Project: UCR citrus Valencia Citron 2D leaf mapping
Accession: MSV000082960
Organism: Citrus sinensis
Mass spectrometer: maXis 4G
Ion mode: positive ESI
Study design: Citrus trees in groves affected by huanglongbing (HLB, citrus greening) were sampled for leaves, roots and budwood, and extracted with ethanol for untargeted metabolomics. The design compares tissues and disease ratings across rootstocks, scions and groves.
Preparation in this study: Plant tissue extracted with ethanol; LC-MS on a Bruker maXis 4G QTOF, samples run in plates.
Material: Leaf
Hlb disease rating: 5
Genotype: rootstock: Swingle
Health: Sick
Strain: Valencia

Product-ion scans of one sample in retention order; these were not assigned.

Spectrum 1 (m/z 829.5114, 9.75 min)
m=140.0895 h=4
m=164.1153 h=5
m=286.2256 h=5
m=368.2472 h=4
m=389.2305 h=5
m=478.8175 h=4
m=507.4188 h=7
m=516.6777 h=4
m=519.2892 h=7
m=551.2811 h=13
m=623.5757 h=4
m=675.2520 h=4
m=825.9940 h=5
m=829.5013 h=100

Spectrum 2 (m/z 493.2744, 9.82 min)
m=97.0294 h=13
m=153.0587 h=12
m=194.9495 h=12
m=241.1095 h=16
m=285.1095 h=16
m=288.1236 h=15
m=316.1239 h=26
m=318.1301 h=19
m=365.1592 h=20
m=431.8138 h=13
m=435.8524 h=13
m=444.2374 h=24
m=444.7500 h=20
m=493.2758 h=100

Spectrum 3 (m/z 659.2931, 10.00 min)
m=101.0563 h=11
m=127.0154 h=11
m=178.1277 h=11
m=338.1070 h=12
m=427.2408 h=10
m=434.8820 h=10
m=503.6655 h=12
m=571.7325 h=10
m=619.3303 h=11
m=643.3808 h=11
m=656.3982 h=10
m=657.3025 h=10
m=657.3785 h=13
m=659.2883 h=100

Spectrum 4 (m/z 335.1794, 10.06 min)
m=85.0640 h=24
m=151.1006 h=29
m=167.0006 h=38
m=221.0445 h=26
m=242.8420 h=36
m=261.0682 h=30
m=279.0785 h=25
m=281.0389 h=27
m=281.0803 h=32
m=294.2193 h=25
m=303.2375 h=27
m=303.7340 h=28
m=313.2045 h=96
m=331.2164 h=100

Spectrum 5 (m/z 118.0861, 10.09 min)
m=116.9704 h=13
m=117.9561 h=4
m=117.9777 h=5
m=118.0849 h=100

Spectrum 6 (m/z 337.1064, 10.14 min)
m=137.0982 h=11
m=173.0246 h=7
m=189.1627 h=13
m=221.2173 h=8
m=227.0648 h=8
m=241.1926 h=7
m=250.9393 h=14
m=270.9236 h=8
m=274.8930 h=12
m=307.1706 h=8
m=310.9088 h=9
m=331.8773 h=7
m=335.2217 h=10
m=337.1059 h=100

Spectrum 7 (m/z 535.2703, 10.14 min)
m=129.0784 h=2
m=360.8946 h=2
m=361.1550 h=2
m=405.2086 h=3
m=419.2191 h=4
m=433.2055 h=2
m=434.2400 h=3
m=435.2528 h=8
m=447.2206 h=14
m=448.2265 h=2
m=469.0607 h=2
m=507.2719 h=5
m=508.2812 h=4
m=535.2704 h=100

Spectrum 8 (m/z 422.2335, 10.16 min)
m=135.1064 h=10
m=147.0285 h=10
m=237.0607 h=14
m=283.0782 h=10
m=291.8956 h=10
m=320.9595 h=10
m=321.3680 h=11
m=337.2052 h=11
m=350.7238 h=11
m=359.2058 h=17
m=360.3707 h=12
m=365.1690 h=20
m=373.8506 h=10
m=422.2366 h=100

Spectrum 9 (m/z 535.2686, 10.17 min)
m=405.2065 h=3
m=406.2043 h=2
m=419.2174 h=3
m=433.1982 h=4
m=434.2449 h=5
m=435.2575 h=6
m=436.2591 h=2
m=447.2172 h=11
m=461.2364 h=3
m=463.2882 h=2
m=506.2280 h=2
m=507.2707 h=5
m=508.2837 h=4
m=535.2692 h=100

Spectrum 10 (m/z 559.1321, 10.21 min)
m=95.0828 h=2
m=225.0435 h=3
m=285.0059 h=3
m=287.0252 h=3
m=287.1491 h=3
m=301.0550 h=4
m=314.2271 h=4
m=357.0558 h=3
m=372.1060 h=3
m=373.1017 h=5
m=515.2049 h=3
m=528.1846 h=3
m=531.3647 h=3
m=559.1301 h=100

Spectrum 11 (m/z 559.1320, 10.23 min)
m=81.0317 h=8
m=149.1311 h=7
m=311.3658 h=11
m=339.6927 h=7
m=356.0712 h=8
m=373.0847 h=8
m=378.7971 h=7
m=427.1361 h=7
m=440.8102 h=11
m=488.1063 h=8
m=515.2030 h=11
m=550.9930 h=7
m=557.3771 h=7
m=559.1259 h=100

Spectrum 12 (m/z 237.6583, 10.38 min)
m=95.0841 h=7
m=109.0975 h=7
m=112.9871 h=10
m=131.0015 h=38
m=149.0108 h=17
m=162.0339 h=9
m=167.0269 h=16
m=169.9288 h=8
m=210.9222 h=18
m=213.8837 h=10
m=217.1414 h=45
m=226.1078 h=11
m=226.1507 h=100
m=231.9230 h=7

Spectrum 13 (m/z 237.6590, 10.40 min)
m=85.1009 h=8
m=131.0017 h=35
m=149.0107 h=57
m=167.0201 h=31
m=190.9260 h=7
m=193.9174 h=10
m=199.1357 h=13
m=203.9506 h=8
m=207.0573 h=7
m=208.1382 h=24
m=217.1449 h=100
m=217.2765 h=9
m=226.1127 h=8
m=226.1490 h=91

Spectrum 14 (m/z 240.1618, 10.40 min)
m=81.0685 h=9
m=85.1035 h=12
m=118.9987 h=10
m=131.0017 h=54
m=134.9974 h=7
m=149.0091 h=46
m=167.0246 h=25
m=181.0795 h=8
m=184.1481 h=8
m=190.0364 h=9
m=208.1432 h=21
m=217.1452 h=54
m=220.1490 h=8
m=226.1508 h=100

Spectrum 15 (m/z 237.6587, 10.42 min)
m=83.0782 h=8
m=99.1154 h=8
m=100.9866 h=9
m=123.0224 h=9
m=130.9995 h=27
m=136.0860 h=9
m=148.9765 h=9
m=149.0115 h=28
m=153.9324 h=8
m=167.0191 h=39
m=208.1405 h=20
m=217.1458 h=100
m=226.1541 h=80
m=233.9972 h=13

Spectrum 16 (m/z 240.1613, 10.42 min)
m=85.1075 h=12
m=95.0841 h=19
m=97.0980 h=16
m=100.9912 h=9
m=112.0274 h=9
m=131.0000 h=71
m=149.0110 h=49
m=153.2016 h=9
m=167.0210 h=37
m=217.1479 h=51
m=219.1487 h=10
m=226.1507 h=100
m=229.9415 h=21
m=238.1171 h=10

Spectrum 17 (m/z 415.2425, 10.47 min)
m=119.0870 h=6
m=135.1189 h=9
m=177.0071 h=6
m=191.0242 h=6
m=277.2129 h=6
m=315.1605 h=8
m=317.1791 h=15
m=333.1726 h=17
m=333.2445 h=6
m=335.1863 h=19
m=351.1848 h=7
m=406.2357 h=100
m=406.7380 h=49
m=415.2447 h=13

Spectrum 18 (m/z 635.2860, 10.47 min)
m=273.0665 h=5
m=297.6776 h=5
m=423.2645 h=5
m=446.2009 h=8
m=474.2202 h=6
m=475.2197 h=5
m=487.2093 h=6
m=547.2659 h=15
m=575.2664 h=43
m=576.2609 h=7
m=577.2709 h=6
m=607.2939 h=9
m=632.4981 h=6
m=635.2883 h=100

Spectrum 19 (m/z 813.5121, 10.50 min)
m=243.0795 h=2
m=334.2575 h=1
m=335.2551 h=2
m=406.2334 h=2
m=519.2838 h=4
m=519.3882 h=1
m=520.2896 h=2
m=521.2926 h=2
m=535.2913 h=5
m=536.2921 h=4
m=592.3160 h=1
m=611.4733 h=1
m=612.4707 h=3
m=813.5119 h=100

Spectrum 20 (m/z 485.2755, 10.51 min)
m=152.9963 h=17
m=158.9619 h=15
m=228.0582 h=28
m=234.0904 h=17
m=261.0303 h=16
m=283.1224 h=18
m=301.0267 h=21
m=307.1500 h=19
m=333.1750 h=18
m=333.2364 h=20
m=357.1793 h=19
m=445.3616 h=17
m=476.2727 h=100
m=476.7658 h=44

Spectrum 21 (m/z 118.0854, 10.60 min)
m=94.9430 h=6
m=118.0857 h=100

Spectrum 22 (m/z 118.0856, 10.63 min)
m=97.0122 h=6
m=118.0863 h=100

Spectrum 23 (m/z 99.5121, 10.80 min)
m=82.0640 h=17
m=87.9973 h=44
m=97.0088 h=100
m=98.0073 h=60

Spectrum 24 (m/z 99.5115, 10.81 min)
m=82.0641 h=54
m=92.9527 h=38
m=97.0097 h=100
m=98.0080 h=44

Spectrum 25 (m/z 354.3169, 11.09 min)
m=75.0255 h=14
m=99.0603 h=12
m=107.0531 h=15
m=111.0534 h=10
m=113.0245 h=12
m=138.0557 h=10
m=230.9346 h=10
m=308.8954 h=10
m=315.6651 h=10
m=331.3007 h=100
m=331.8519 h=18
m=337.3389 h=11
m=341.6578 h=11
m=349.0616 h=14

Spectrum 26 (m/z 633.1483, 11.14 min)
m=160.9077 h=3
m=171.0358 h=4
m=182.2015 h=5
m=224.2285 h=3
m=297.0766 h=3
m=299.0598 h=5
m=355.0721 h=7
m=357.0660 h=3
m=373.0993 h=5
m=426.7319 h=4
m=489.2799 h=3
m=561.9041 h=4
m=611.6489 h=3
m=633.1497 h=100

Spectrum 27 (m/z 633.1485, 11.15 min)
m=173.0784 h=3
m=285.0159 h=2
m=299.0655 h=4
m=337.1196 h=3
m=355.0735 h=3
m=357.0647 h=6
m=370.1853 h=3
m=371.0991 h=6
m=373.1035 h=9
m=375.0792 h=3
m=566.6002 h=3
m=573.2647 h=3
m=620.4377 h=3
m=633.1497 h=100

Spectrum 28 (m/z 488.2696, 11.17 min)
m=91.0376 h=8
m=109.1027 h=10
m=119.0843 h=8
m=143.0052 h=9
m=156.0473 h=9
m=161.1339 h=10
m=317.1038 h=8
m=317.1727 h=42
m=318.1833 h=9
m=335.1876 h=62
m=335.2488 h=10
m=336.1869 h=15
m=349.1632 h=11
m=488.2724 h=100

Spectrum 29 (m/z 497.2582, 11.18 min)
m=91.0371 h=22
m=147.0687 h=19
m=157.0130 h=23
m=182.9923 h=20
m=187.0043 h=22
m=332.1547 h=34
m=335.1502 h=100
m=335.2531 h=29
m=336.1489 h=21
m=337.1358 h=19
m=367.6576 h=21
m=368.1606 h=28
m=370.8718 h=20
m=494.5646 h=44

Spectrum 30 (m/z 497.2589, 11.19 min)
m=119.0818 h=25
m=135.1131 h=25
m=189.0037 h=21
m=203.0245 h=31
m=243.0538 h=24
m=332.1584 h=50
m=333.1524 h=37
m=335.1465 h=100
m=335.2607 h=64
m=336.1516 h=38
m=336.2678 h=32
m=337.1524 h=40
m=461.2914 h=23
m=494.5674 h=35

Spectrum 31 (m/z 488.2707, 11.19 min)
m=85.0260 h=4
m=109.1030 h=7
m=219.0544 h=4
m=237.0233 h=4
m=279.0357 h=7
m=317.1786 h=22
m=318.1790 h=8
m=319.1839 h=6
m=335.1898 h=51
m=336.1902 h=12
m=349.1603 h=12
m=358.1645 h=6
m=466.7960 h=6
m=488.2714 h=100

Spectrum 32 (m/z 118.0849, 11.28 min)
m=76.9272 h=6
m=118.0862 h=100

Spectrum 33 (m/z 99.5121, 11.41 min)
m=88.0035 h=26
m=90.9459 h=17
m=97.0076 h=100
m=98.0081 h=57

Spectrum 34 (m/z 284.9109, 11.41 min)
m=81.0670 h=50
m=95.0853 h=39
m=171.1358 h=42
m=173.0212 h=55
m=203.0393 h=42
m=214.9844 h=39
m=219.9918 h=68
m=228.1744 h=42
m=233.9001 h=38
m=251.9106 h=52
m=263.8943 h=100
m=266.2904 h=55
m=279.9045 h=80
m=283.1529 h=42

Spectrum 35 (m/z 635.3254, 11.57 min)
m=433.2218 h=2
m=434.1988 h=2
m=445.1973 h=2
m=445.2317 h=2
m=447.2187 h=3
m=460.2244 h=4
m=461.2304 h=7
m=533.2551 h=4
m=535.2708 h=3
m=561.2859 h=13
m=562.2904 h=6
m=563.3044 h=5
m=564.2940 h=2
m=635.3234 h=100

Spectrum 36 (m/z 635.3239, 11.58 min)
m=433.2385 h=3
m=434.2434 h=2
m=447.2180 h=6
m=460.2265 h=5
m=461.2355 h=6
m=462.2360 h=3
m=533.2559 h=3
m=534.2618 h=4
m=561.2862 h=16
m=562.2900 h=6
m=563.3041 h=6
m=564.3035 h=4
m=607.2944 h=3
m=635.3224 h=100

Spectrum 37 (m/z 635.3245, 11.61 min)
m=433.2083 h=1
m=447.2197 h=4
m=448.2281 h=1
m=460.2302 h=3
m=461.2327 h=4
m=462.2393 h=1
m=473.2283 h=2
m=533.2476 h=2
m=534.2629 h=2
m=535.2629 h=2
m=561.2866 h=10
m=562.2955 h=3
m=563.2949 h=5
m=635.3241 h=100

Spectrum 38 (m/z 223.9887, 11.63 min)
m=82.9442 h=23
m=117.9802 h=8
m=143.9588 h=15
m=156.9873 h=10
m=161.9685 h=24
m=174.9906 h=7
m=177.9565 h=8
m=179.9844 h=10
m=180.9273 h=8
m=184.9848 h=28
m=200.9718 h=100
m=201.0441 h=7
m=201.9719 h=17
m=213.0531 h=7

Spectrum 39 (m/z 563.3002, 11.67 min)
m=115.1068 h=3
m=405.2122 h=3
m=406.2137 h=4
m=420.2251 h=5
m=433.2015 h=4
m=434.2495 h=4
m=435.2560 h=6
m=447.2205 h=11
m=461.2297 h=4
m=462.2342 h=3
m=506.2186 h=3
m=507.2737 h=4
m=535.2795 h=7
m=563.3019 h=100

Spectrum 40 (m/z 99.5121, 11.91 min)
m=87.8522 h=33
m=88.0036 h=28
m=97.0076 h=33
m=99.5130 h=100

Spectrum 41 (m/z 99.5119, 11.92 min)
m=88.0033 h=65
m=97.0068 h=39
m=99.5119 h=100

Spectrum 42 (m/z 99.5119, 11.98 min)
m=87.0074 h=14
m=88.0040 h=87
m=89.9954 h=33
m=94.9401 h=16
m=97.0097 h=100
m=97.0518 h=31
m=98.0081 h=34

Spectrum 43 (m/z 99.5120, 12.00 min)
m=88.0029 h=43
m=90.4900 h=21
m=97.0094 h=100
m=97.5086 h=24
m=99.5129 h=54

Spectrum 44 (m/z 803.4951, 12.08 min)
m=261.2243 h=3
m=313.0949 h=2
m=332.1557 h=2
m=335.1440 h=4
m=335.2591 h=12
m=336.2643 h=4
m=497.3092 h=4
m=498.3169 h=3
m=520.2941 h=10
m=521.2986 h=8
m=799.5248 h=100
m=800.5245 h=40
m=801.5336 h=9
m=803.4987 h=17

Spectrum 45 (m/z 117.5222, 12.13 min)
m=74.9338 h=100
m=76.9324 h=88
m=115.9689 h=81

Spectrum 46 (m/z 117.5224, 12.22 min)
m=116.9701 h=100
m=117.0503 h=16
m=117.0673 h=40
m=117.9593 h=28
m=117.9787 h=24

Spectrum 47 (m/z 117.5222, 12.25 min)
m=76.9329 h=100

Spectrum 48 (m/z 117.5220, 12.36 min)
m=76.9308 h=100

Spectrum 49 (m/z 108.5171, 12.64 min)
m=97.9463 h=81
m=107.0074 h=100

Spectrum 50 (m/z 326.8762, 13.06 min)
m=90.9745 h=100
m=117.9570 h=13
m=155.0831 h=11
m=158.9643 h=63
m=161.0899 h=11
m=187.0775 h=11
m=227.0720 h=22
m=242.0535 h=14
m=256.8927 h=17
m=261.8922 h=46
m=263.8908 h=15
m=271.0976 h=18
m=279.9023 h=57
m=325.1894 h=18

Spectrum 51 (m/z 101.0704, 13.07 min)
m=85.0018 h=6
m=101.0706 h=100

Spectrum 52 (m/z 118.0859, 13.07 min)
m=116.9677 h=20
m=117.0231 h=8
m=117.0659 h=19
m=117.8997 h=8
m=117.9592 h=42
m=118.0843 h=100

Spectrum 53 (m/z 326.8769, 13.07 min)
m=90.9748 h=100
m=127.0407 h=12
m=158.9650 h=39
m=184.8894 h=11
m=226.1228 h=11
m=238.8862 h=18
m=251.1475 h=11
m=253.0901 h=21
m=261.8902 h=29
m=262.8978 h=17
m=271.1054 h=13
m=279.9018 h=40
m=280.9027 h=19
m=311.0898 h=15

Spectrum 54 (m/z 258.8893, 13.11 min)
m=90.9751 h=100
m=161.0612 h=45
m=161.1189 h=27
m=172.0517 h=25
m=189.0602 h=46
m=195.8044 h=29
m=205.0517 h=20
m=213.0510 h=26
m=218.0624 h=25
m=219.0648 h=22
m=229.0491 h=68
m=230.0523 h=22
m=235.8968 h=20
m=244.0611 h=22

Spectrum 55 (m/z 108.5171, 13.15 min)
m=98.5103 h=21
m=99.5127 h=90
m=108.5194 h=100

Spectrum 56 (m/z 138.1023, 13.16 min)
m=80.9457 h=12
m=115.9639 h=14
m=116.9737 h=12
m=123.0742 h=13
m=138.1049 h=100

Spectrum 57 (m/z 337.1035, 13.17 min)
m=80.9469 h=4
m=95.0625 h=6
m=127.0597 h=6
m=167.0786 h=7
m=200.0447 h=10
m=242.8495 h=6
m=250.0277 h=4
m=267.1605 h=4
m=268.9624 h=4
m=296.3303 h=4
m=322.0867 h=4
m=335.2137 h=4
m=335.2962 h=7
m=337.1040 h=100

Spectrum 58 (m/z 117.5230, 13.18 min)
m=77.6589 h=80
m=106.9543 h=33
m=115.5312 h=100

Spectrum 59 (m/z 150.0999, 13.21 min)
m=80.9455 h=5
m=107.9667 h=9
m=110.0686 h=8
m=121.0726 h=11
m=129.0309 h=10
m=150.0992 h=100

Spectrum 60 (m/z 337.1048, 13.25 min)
m=87.0429 h=6
m=92.9473 h=8
m=107.9708 h=8
m=123.0406 h=7
m=184.8930 h=18
m=196.8670 h=7
m=230.9001 h=6
m=242.8487 h=9
m=250.8843 h=8
m=269.1080 h=7
m=290.8635 h=6
m=296.0125 h=6
m=335.2149 h=6
m=337.1043 h=100

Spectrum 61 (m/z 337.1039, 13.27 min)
m=162.8806 h=7
m=167.9228 h=7
m=170.9526 h=7
m=177.9955 h=9
m=185.0520 h=7
m=187.0713 h=6
m=204.8933 h=7
m=220.9418 h=7
m=244.0503 h=7
m=250.1067 h=8
m=265.9257 h=8
m=335.0987 h=6
m=335.2572 h=7
m=337.0997 h=100

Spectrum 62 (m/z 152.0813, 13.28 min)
m=81.0453 h=30
m=83.0626 h=18
m=133.0761 h=14
m=135.0557 h=18
m=136.0456 h=21
m=152.0841 h=100

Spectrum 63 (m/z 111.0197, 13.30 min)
m=78.9988 h=13
m=83.0475 h=5
m=88.0055 h=53
m=97.0089 h=100
m=98.0066 h=7
m=99.9832 h=8
m=106.0134 h=62
m=107.0117 h=8
m=109.0203 h=17
m=111.0199 h=7

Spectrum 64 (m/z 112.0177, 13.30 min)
m=78.9978 h=9
m=88.0042 h=41
m=88.9878 h=6
m=89.0021 h=21
m=96.8883 h=6
m=97.0087 h=65
m=98.0070 h=35
m=100.0075 h=11
m=101.0091 h=13
m=102.9579 h=4
m=106.0143 h=100
m=107.0116 h=14
m=109.0208 h=11
m=110.0122 h=10

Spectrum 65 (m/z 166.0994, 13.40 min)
m=80.9449 h=7
m=107.0587 h=5
m=119.9548 h=13
m=123.0813 h=8
m=124.0831 h=22
m=125.1053 h=15
m=126.0593 h=9
m=150.0751 h=8
m=166.0962 h=100

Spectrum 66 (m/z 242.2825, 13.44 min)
m=122.0689 h=7
m=131.0455 h=6
m=136.9086 h=8
m=157.8614 h=9
m=171.0813 h=5
m=175.0633 h=7
m=184.0703 h=6
m=184.8876 h=5
m=189.0505 h=6
m=199.1873 h=5
m=199.2233 h=8
m=202.9883 h=6
m=240.1896 h=17
m=242.2809 h=100

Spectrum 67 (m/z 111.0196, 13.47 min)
m=78.9989 h=9
m=88.0036 h=36
m=89.0021 h=10
m=94.0295 h=5
m=97.0084 h=100
m=98.0056 h=7
m=100.0117 h=10
m=106.0141 h=75
m=107.0109 h=5
m=109.0206 h=12
m=111.0229 h=5

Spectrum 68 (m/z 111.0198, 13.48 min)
m=88.0045 h=9
m=91.1118 h=9
m=92.0048 h=11
m=97.0089 h=100
m=98.0067 h=10
m=99.0091 h=8
m=100.0023 h=7
m=101.0105 h=8
m=106.0137 h=57
m=107.0091 h=10
m=109.0154 h=9
m=111.0176 h=6

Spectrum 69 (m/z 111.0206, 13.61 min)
m=79.9965 h=8
m=88.0022 h=15
m=89.0010 h=6
m=97.0088 h=100
m=97.0800 h=4
m=98.0072 h=14
m=100.0116 h=17
m=106.0136 h=42
m=107.0127 h=7
m=109.0203 h=5
m=111.0219 h=7

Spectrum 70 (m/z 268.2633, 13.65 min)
m=97.0999 h=13
m=124.1179 h=11
m=138.1348 h=9
m=158.9706 h=17
m=164.0886 h=12
m=184.0842 h=9
m=200.1158 h=8
m=209.2280 h=5
m=226.2556 h=52
m=254.1379 h=10
m=268.2660 h=100

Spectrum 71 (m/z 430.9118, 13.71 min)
m=90.9893 h=13
m=158.9658 h=28
m=218.1951 h=13
m=226.9532 h=100
m=228.9571 h=12
m=258.8874 h=11
m=260.9380 h=16
m=294.9394 h=17
m=302.8590 h=17
m=316.8542 h=11
m=362.9302 h=11
m=365.1004 h=15
m=384.8638 h=12
m=429.3129 h=16

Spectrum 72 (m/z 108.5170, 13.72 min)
m=108.0835 h=60
m=108.5175 h=100

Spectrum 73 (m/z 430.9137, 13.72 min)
m=90.9776 h=68
m=145.9140 h=12
m=158.9633 h=17
m=216.9189 h=9
m=226.8671 h=9
m=226.9154 h=11
m=226.9520 h=100
m=252.8751 h=17
m=295.8940 h=10
m=351.0027 h=10
m=382.7572 h=13
m=411.1481 h=9
m=428.1932 h=12
m=429.2984 h=12

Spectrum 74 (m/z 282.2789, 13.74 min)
m=80.9450 h=29
m=97.1029 h=28
m=111.1054 h=10
m=116.0753 h=14
m=145.0710 h=15
m=154.1598 h=12
m=170.1936 h=11
m=216.9304 h=12
m=221.1392 h=16
m=233.9026 h=11
m=261.8888 h=30
m=265.2592 h=14
m=279.8902 h=11
m=282.2829 h=100

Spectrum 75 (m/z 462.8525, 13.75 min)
m=80.9475 h=28
m=90.9755 h=26
m=158.9639 h=64
m=165.0414 h=7
m=182.0254 h=7
m=200.8618 h=9
m=226.9512 h=100
m=232.9020 h=9
m=233.9237 h=11
m=238.0044 h=7
m=345.2638 h=9
m=399.9172 h=9
m=420.8257 h=7
m=460.2388 h=10

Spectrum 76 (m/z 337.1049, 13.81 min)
m=82.9457 h=11
m=132.9658 h=10
m=144.9819 h=7
m=212.0434 h=6
m=223.9608 h=4
m=266.8299 h=7
m=270.8134 h=6
m=293.1345 h=7
m=296.3398 h=8
m=306.1852 h=6
m=311.0832 h=9
m=318.9661 h=5
m=337.1046 h=100

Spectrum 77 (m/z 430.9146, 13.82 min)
m=82.9444 h=12
m=90.9762 h=33
m=158.9648 h=28
m=160.0371 h=12
m=184.8879 h=16
m=200.0489 h=13
m=208.8963 h=11
m=226.9539 h=100
m=228.9605 h=11
m=294.9348 h=26
m=296.8617 h=14
m=347.7954 h=12
m=362.9268 h=17
m=428.3080 h=21

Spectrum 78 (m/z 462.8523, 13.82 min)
m=80.9481 h=10
m=90.9757 h=64
m=158.9649 h=100
m=184.8869 h=14
m=184.9980 h=12
m=226.9519 h=100
m=258.9602 h=10
m=259.9102 h=11
m=269.9182 h=13
m=297.8976 h=11
m=335.8684 h=11
m=389.2520 h=11
m=460.2811 h=12
m=460.9381 h=16

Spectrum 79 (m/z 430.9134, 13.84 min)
m=90.9540 h=11
m=90.9808 h=16
m=134.9931 h=10
m=158.9677 h=51
m=169.0093 h=16
m=177.0081 h=10
m=195.0342 h=15
m=206.8869 h=10
m=226.9526 h=100
m=246.9962 h=9
m=319.3021 h=11
m=362.9179 h=10
m=428.1886 h=11
m=428.3163 h=14

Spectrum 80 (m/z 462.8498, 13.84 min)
m=90.9757 h=66
m=107.9695 h=14
m=158.9628 h=67
m=177.9796 h=12
m=182.8901 h=12
m=216.9218 h=16
m=225.8760 h=12
m=226.9494 h=100
m=237.9035 h=13
m=294.1972 h=14
m=343.0555 h=12
m=428.2088 h=13
m=461.2693 h=12
m=462.8513 h=16

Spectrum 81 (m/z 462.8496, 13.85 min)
m=90.9743 h=30
m=129.9854 h=14
m=132.9882 h=9
m=158.9638 h=67
m=184.8929 h=15
m=190.9037 h=10
m=191.0750 h=11
m=216.9275 h=10
m=226.9506 h=100
m=294.9384 h=26
m=310.0085 h=9
m=315.9534 h=10
m=350.7745 h=11
m=369.0241 h=9

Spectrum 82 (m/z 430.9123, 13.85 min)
m=80.9446 h=21
m=90.9754 h=29
m=99.0770 h=10
m=107.9701 h=10
m=158.9772 h=16
m=222.9142 h=11
m=226.9518 h=100
m=262.8624 h=13
m=294.9343 h=10
m=298.8465 h=11
m=300.8851 h=12
m=344.0220 h=17
m=365.0294 h=13
m=389.9180 h=12

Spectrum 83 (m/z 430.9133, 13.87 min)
m=90.9751 h=45
m=158.9659 h=26
m=190.8968 h=7
m=226.9514 h=100
m=262.9971 h=10
m=280.9797 h=7
m=294.9358 h=7
m=298.8051 h=11
m=362.9236 h=14
m=385.8016 h=7
m=428.2315 h=22
m=428.9916 h=9
m=429.2479 h=10
m=429.3139 h=11

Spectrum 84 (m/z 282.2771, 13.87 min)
m=80.9431 h=21
m=90.9755 h=7
m=97.0987 h=9
m=101.1092 h=11
m=139.1545 h=13
m=152.1446 h=9
m=153.1271 h=9
m=158.0878 h=8
m=184.8903 h=7
m=216.9194 h=12
m=240.9590 h=9
m=241.2733 h=8
m=243.8731 h=11
m=282.2752 h=100

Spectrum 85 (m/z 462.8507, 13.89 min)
m=80.9477 h=11
m=90.9759 h=48
m=108.9808 h=11
m=158.9615 h=91
m=170.0312 h=20
m=184.8879 h=22
m=191.0726 h=12
m=226.9493 h=100
m=252.8789 h=11
m=266.0989 h=11
m=278.8935 h=11
m=294.9348 h=15
m=393.2137 h=11
m=418.0308 h=13

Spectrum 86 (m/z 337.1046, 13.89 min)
m=80.9472 h=7
m=82.9454 h=14
m=83.0881 h=6
m=132.9919 h=8
m=133.9798 h=5
m=233.0814 h=5
m=262.0073 h=5
m=268.9781 h=6
m=296.3364 h=10
m=308.8963 h=5
m=322.0990 h=6
m=322.2666 h=5
m=335.1624 h=7
m=337.1046 h=100

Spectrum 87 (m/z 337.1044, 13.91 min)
m=80.9485 h=7
m=107.9659 h=4
m=132.9881 h=14
m=158.9641 h=7
m=198.8587 h=5
m=248.0043 h=4
m=252.8824 h=7
m=268.1567 h=6
m=268.9590 h=5
m=277.1251 h=6
m=291.8801 h=8
m=296.3285 h=10
m=337.1052 h=100

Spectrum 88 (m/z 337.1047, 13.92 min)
m=80.9475 h=6
m=90.9797 h=12
m=158.9607 h=6
m=177.1591 h=6
m=180.0825 h=8
m=190.8715 h=7
m=190.8984 h=8
m=222.9064 h=7
m=226.9463 h=5
m=270.8596 h=8
m=278.1848 h=7
m=297.2596 h=7
m=316.9396 h=9
m=337.1045 h=100

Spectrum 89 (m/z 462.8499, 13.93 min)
m=90.9762 h=36
m=158.9634 h=65
m=176.9762 h=8
m=182.0989 h=8
m=206.8749 h=10
m=216.9225 h=13
m=226.9140 h=14
m=226.9517 h=100
m=228.9531 h=9
m=230.9803 h=8
m=296.9180 h=9
m=298.8593 h=10
m=326.8790 h=7
m=420.7505 h=11

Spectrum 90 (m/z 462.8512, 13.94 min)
m=90.9759 h=100
m=132.0340 h=8
m=135.0033 h=9
m=158.9642 h=94
m=176.0373 h=9
m=182.9624 h=8
m=207.9287 h=8
m=226.9484 h=57
m=229.8648 h=9
m=261.1042 h=9
m=298.8657 h=15
m=308.9132 h=9
m=334.9962 h=8
m=352.8104 h=11

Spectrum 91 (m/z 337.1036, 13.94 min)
m=85.1018 h=10
m=104.9909 h=16
m=132.9837 h=10
m=133.0724 h=8
m=160.0296 h=6
m=196.9740 h=7
m=200.0611 h=12
m=231.0832 h=10
m=266.9586 h=6
m=290.8765 h=8
m=316.9790 h=8
m=335.2207 h=14
m=335.3108 h=9
m=337.1053 h=100
